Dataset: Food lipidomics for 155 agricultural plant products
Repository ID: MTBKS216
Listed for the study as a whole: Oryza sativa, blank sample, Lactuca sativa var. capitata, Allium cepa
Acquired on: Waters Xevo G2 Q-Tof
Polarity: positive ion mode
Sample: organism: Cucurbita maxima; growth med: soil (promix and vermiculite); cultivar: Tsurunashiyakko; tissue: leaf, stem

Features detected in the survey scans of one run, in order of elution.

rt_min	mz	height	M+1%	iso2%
13.08	688.486	4.6e2	-	-
13.08	710.476	4.2e2	-	-
13.08	197.006	4.8e2	-	-
13.10	188.956	1.0e3	-	-
13.11	171.151	3.5e2	-	-
13.11	182.986	3.2e2	-	-
13.13	190.960	9.0e2	-	-
13.17	688.482	3.9e2	-	-
13.18	710.483	3.0e2	37	-
13.19	186.046	3.5e2	-	-
13.19	167.014	3.2e2	-	-
13.22	147.934	1.1e3	-	-
13.22	149.933	1.0e3	-	-
13.23	170.133	5.5e2	-	-
13.23	155.973	3.0e2	-	-
13.24	688.495	4.3e2	-	-
13.26	170.127	4.1e2	-	-
13.26	200.061	3.1e2	-	-
13.29	147.937	7.6e2	-	-
13.31	188.959	6.8e2	-	-
13.31	688.479	4.2e2	-	-
13.31	155.978	3.4e2	-	-
13.32	105.957	5.0e2	-	-
13.33	103.958	9.4e2	-	-
13.33	190.960	7.2e2	-	-
13.34	190.964	5.4e2	-	-
13.34	182.989	3.2e2	-	-
13.35	155.981	4.2e2	-	-
13.35	171.153	3.8e2	-	-
13.35	145.987	3.3e2	-	-
13.35	197.003	7.1e2	-	-
13.39	155.975	4.3e2	-	-
13.41	105.954	3.2e2	-	-
13.41	103.959	5.7e2	-	-
13.42	140.006	4.0e2	-	-
13.44	145.989	5.0e2	-	-
13.45	182.986	2.9e2	-	-
13.46	200.067	4.9e2	-	-
13.46	118.088	4.5e2	-	-
13.47	129.104	3.6e2	-	-
13.47	241.206	3.6e2	-	-
13.47	171.151	3.3e2	-	-
13.48	147.933	1.1e3	-	-
13.50	188.956	5.8e2	-	-
13.52	171.148	4.1e2	-	-
13.54	103.954	4.4e2	-	-
13.54	182.983	3.4e2	-	-
13.55	188.958	6.3e2	-	-
13.55	147.929	5.2e2	-	-
13.56	196.993	4.8e2	-	-
13.56	195.126	4.4e2	-	-
13.57	182.987	3.9e2	-	-
13.57	105.950	6.7e2	-	-
13.57	171.147	4.5e2	-	-
13.59	190.958	8.6e2	-	-
13.59	188.960	8.2e2	-	-
13.60	170.127	7.9e2	-	-
13.60	139.043	3.2e2	-	-
13.60	169.086	3.0e2	-	-
13.62	182.986	4.1e2	-	-
13.62	118.084	3.3e2	-	-
13.64	171.150	3.4e2	-	-
13.68	190.950	7.4e2	-	-
13.68	105.950	3.9e2	-	-
13.69	147.932	8.9e2	-	-
13.70	118.087	4.5e2	-	-
13.71	190.959	1.0e3	-	-
13.72	171.143	4.9e2	-	-
13.73	188.957	7.0e2	-	-
13.73	196.989	2.9e2	-	-
13.74	145.988	3.4e2	-	-
13.77	118.087	3.4e2	-	-
13.77	155.974	3.3e2	-	-
13.77	103.958	7.4e2	-	-
13.78	147.932	9.1e2	-	-
13.79	149.932	7.6e2	-	-
13.79	188.960	7.5e2	-	-
13.79	103.954	5.7e2	-	-
13.80	170.131	5.1e2	-	-
13.82	197.001	4.7e2	-	-
13.85	118.089	3.4e2	-	-
13.86	171.153	3.4e2	-	-
13.87	188.958	9.6e2	-	-
13.87	182.988	3.0e2	-	-
13.89	149.935	8.7e2	-	-
13.89	239.149	3.5e2	-	-
13.91	118.087	4.9e2	-	-
13.93	171.149	4.5e2	-	-
13.97	171.152	4.0e2	-	-
13.98	118.088	3.2e2	-	-
13.99	139.050	4.4e2	-	-
13.99	182.982	3.2e2	-	-
14.00	170.127	5.3e2	-	-
14.00	103.957	5.1e2	-	-
14.01	147.935	1.0e3	-	-
14.01	155.977	3.2e2	-	-
14.01	182.988	2.9e2	-	-
14.03	188.957	7.0e2	-	-
14.03	149.932	8.8e2	-	-
14.03	190.959	8.5e2	-	-
